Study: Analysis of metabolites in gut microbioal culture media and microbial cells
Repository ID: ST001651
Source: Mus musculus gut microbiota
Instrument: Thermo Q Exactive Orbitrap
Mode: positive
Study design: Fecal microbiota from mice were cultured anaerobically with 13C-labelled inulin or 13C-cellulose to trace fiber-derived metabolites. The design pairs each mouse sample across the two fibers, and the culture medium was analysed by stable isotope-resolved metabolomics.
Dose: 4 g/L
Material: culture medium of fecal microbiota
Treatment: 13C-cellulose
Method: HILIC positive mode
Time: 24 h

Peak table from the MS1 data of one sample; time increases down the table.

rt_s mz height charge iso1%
957 244.1418 4.8e5 - -
958 112.0871 8.2e5 - -
958 427.2211 7.7e5 - -
958 111.0919 6.2e5 1 12
963 73.0848 6.0e5 - -
963 333.1648 5.3e5 1 20
964 86.0970 9.9e5 - -
964 270.1555 5.9e5 - -
968 146.1650 4.4e6 - -
968 102.1281 4.1e6 - -
968 112.0871 1.2e6 - -
968 88.0762 6.1e5 - -
968 99.0920 5.6e5 - -
973 133.5842 3.2e6 - -
973 113.1075 1.7e6 - -
973 139.1228 1.4e6 - -
973 76.0948 9.2e5 - -
974 99.0920 5.7e5 - -
976 147.1126 1.6e6 - -
977 199.1075 2.8e6 - -
977 118.0864 2.7e6 - -
977 100.0760 2.2e6 - -
977 84.0813 1.2e6 - -
977 259.1284 6.5e5 1 13
977 118.1228 5.9e5 - -
977 70.0659 5.2e5 - -
978 102.1280 4.1e6 - -
978 130.0862 2.6e6 - -
978 229.1179 9.1e5 1 11
980 113.1075 1.6e6 - -
980 135.1015 8.2e5 - -
980 111.0919 6.2e5 1 9
980 73.0849 5.8e5 - -
980 88.0762 5.6e5 - -
981 125.0710 2.1e6 - -
981 112.0871 1.1e6 - -
983 288.1424 1.2e6 - -
983 134.0858 1.1e6 - -
983 249.1341 7.5e5 1 13
984 84.0813 2.9e6 - -
984 531.3139 6.6e5 1 35
984 267.1577 5.7e5 - -
987 130.0862 4.5e6 1 7
987 138.0912 2.1e6 - -
987 122.0965 9.3e5 - -
987 169.0942 8.2e5 - -
987 99.0920 8.0e5 - -
987 102.0917 7.0e5 - -
987 477.2480 5.4e5 1 19
988 146.1650 5.0e6 - -
988 102.1280 4.2e6 - -
988 84.0813 4.1e6 1 5
988 128.0706 3.3e6 1 8
988 113.1075 1.6e6 - -
988 148.1717 1.6e6 - -
988 195.0875 6.1e5 - -
988 118.1228 5.9e5 - -
988 150.1785 5.6e5 - -
988 129.1386 5.6e5 - -
993 85.0766 8.1e5 - -
994 84.0813 2.5e6 - -
994 73.0849 5.1e5 - -
999 85.0766 1.1e6 1 6
999 76.0948 9.4e5 - -
1000 135.1015 8.5e5 - -
1000 86.0970 8.1e5 - -
1000 130.0499 7.0e5 - -
1000 289.1388 6.0e5 1 21
1000 73.0849 5.8e5 - -
1001 102.1281 4.5e6 - -
1001 113.1076 1.8e6 - -
1001 88.0762 6.3e5 - -
1003 75.1004 2.2e6 - -
1003 139.1229 1.5e6 - -
1004 130.0865 9.1e5 - -
1009 135.1015 7.6e5 - -
1010 229.1484 1.9e6 - -
1010 138.0914 1.7e6 - -
1010 85.0766 1.0e6 - -
1010 76.0948 8.3e5 - -
1010 73.0849 5.7e5 - -
1010 115.0868 5.6e5 - -
1014 113.1075 1.4e6 - -
1014 115.0868 7.8e5 1 9
1016 255.0970 3.1e6 1 17
1023 123.0554 4.6e6 1 7
1023 132.1131 3.5e6 1 6
1023 319.1493 1.7e6 1 16
1023 260.1138 1.1e6 1 18
1023 76.0948 8.0e5 - -
1023 265.1306 7.0e5 1 13
1023 257.1037 6.7e5 - -
1023 128.0722 6.1e5 1 17
1024 102.1280 4.1e6 - -
1024 113.1075 1.7e6 - -
1024 139.1228 1.4e6 - -
1024 70.0659 5.9e5 - -
1027 100.0760 2.0e6 - -
1029 130.0975 6.7e5 1 7
1036 102.1280 3.8e6 - -
1036 132.1019 2.9e6 - -
1036 100.0760 2.1e6 - -
1036 122.0965 9.4e5 - -
1036 70.0659 5.0e5 - -
1037 130.0499 6.7e5 1 7
1042 135.1015 8.5e5 - -
1046 148.1717 1.3e6 - -
1053 148.1717 1.3e6 - -
1056 189.1344 1.2e6 1 7
1056 88.0762 5.3e5 - -
1056 73.0849 5.1e5 - -
1056 70.0659 5.1e5 - -
1057 139.1228 1.5e6 - -
1059 118.0864 2.5e6 - -
1059 100.0761 2.1e6 - -
1060 76.0948 8.2e5 - -
1060 130.0499 6.4e5 - -
1062 122.0965 9.1e5 - -
1062 118.1228 6.6e5 - -
1070 139.1228 1.3e6 - -
1070 294.1666 1.0e6 - -
1070 70.0659 5.1e5 - -
1070 104.0709 5.0e5 - -
1072 114.0915 7.5e5 - -
1082 102.1280 4.7e6 - -
1082 146.1650 4.0e6 - -
1082 147.5871 3.4e6 - -
1082 118.0864 2.8e6 - -
1082 100.0760 2.3e6 - -
1082 138.0912 2.2e6 - -
1082 113.1075 1.8e6 - -
1082 139.1228 1.7e6 - -
1082 135.1015 8.7e5 - -
1082 115.1231 8.6e5 - -
1082 118.1227 5.8e5 - -
1082 88.0762 5.5e5 1 7
1082 148.0888 4.8e5 - -
1096 132.1018 2.8e6 - -
1098 86.0969 9.3e5 - -
1103 122.0965 8.7e5 - -
1103 135.1015 7.8e5 - -
1103 70.0659 5.2e5 - -
1106 104.0709 4.7e5 - -
1109 226.1294 7.0e5 - -
1111 70.0659 4.7e5 - -
1112 132.1018 2.8e6 - -
1119 89.1078 4.6e6 - -
1119 102.1280 4.3e6 - -
1119 146.1650 3.6e6 - -
1119 113.1075 1.9e6 - -
1119 139.1228 1.6e6 - -
1119 114.0915 7.2e5 - -
1119 118.1228 5.7e5 - -
1126 118.0864 2.3e6 - -
1126 86.0969 8.2e5 - -
1128 102.1280 4.4e6 - -
1128 146.1650 3.8e6 - -
1128 143.1542 8.6e5 - -
1128 122.0965 8.2e5 - -
1128 114.0915 7.4e5 - -
1128 70.0659 4.8e5 - -
1130 89.1078 4.9e6 - -
1130 88.0762 5.5e5 - -
1130 100.1124 4.5e5 - -
1133 135.1014 8.5e5 - -
1139 147.5871 6.6e5 - -
1146 135.1015 8.0e5 - -
1147 118.1228 6.0e5 - -
1151 102.1281 3.9e6 - -
1151 135.1015 8.1e5 - -
1153 89.1078 4.5e6 - -
1153 294.1667 1.2e6 - -
1154 147.5872 1.8e6 - -
1159 118.0864 2.6e6 - -
1160 132.1019 2.9e6 - -
1160 100.0761 2.2e6 - -
1160 135.1015 7.8e5 - -
1160 86.0970 7.6e5 - -
1164 86.0970 7.9e5 - -
1166 76.0949 5.9e5 - -
1171 130.0499 6.9e5 - -
1173 122.0965 8.8e5 - -
1174 145.1083 2.9e6 1 6
1182 89.1078 4.4e6 - -
1182 122.0965 8.7e5 - -
1182 157.1083 4.5e5 - -
1183 102.1280 4.4e6 - -
1183 116.1072 5.1e5 - -
1184 147.5871 1.1e6 - -
1187 130.0499 5.8e5 - -
1192 139.1229 1.5e6 - -
1192 118.1228 5.4e5 - -
1193 130.0498 6.1e5 - -
1197 135.1015 8.4e5 - -
1198 130.0498 6.2e5 - -
1202 139.1228 1.4e6 - -
1204 132.1019 2.3e6 - -
1209 157.1082 5.3e5 - -
1210 135.1015 7.4e5 - -
1212 89.1078 3.7e6 - -
1212 122.0965 7.8e5 - -
1212 145.1082 5.6e5 - -
1213 157.1082 5.7e5 - -
1215 116.1071 4.6e5 - -
1219 130.0499 6.5e5 - -
1222 122.0965 7.7e5 - -
1227 89.1078 3.7e6 - -
1227 132.1019 2.5e6 - -
1227 100.0760 2.4e6 - -
1227 135.1015 8.3e5 - -
1230 139.1228 1.8e6 - -
1230 115.1231 9.4e5 - -
1237 89.1078 3.7e6 - -
1238 122.0965 7.2e5 - -
1239 89.1078 3.5e6 - -
1242 89.1078 3.4e6 - -
1242 130.0498 6.7e5 - -
1243 115.1231 7.6e5 - -
1245 118.1227 5.4e5 - -
1247 89.1078 3.5e6 - -
1247 122.0965 7.9e5 - -
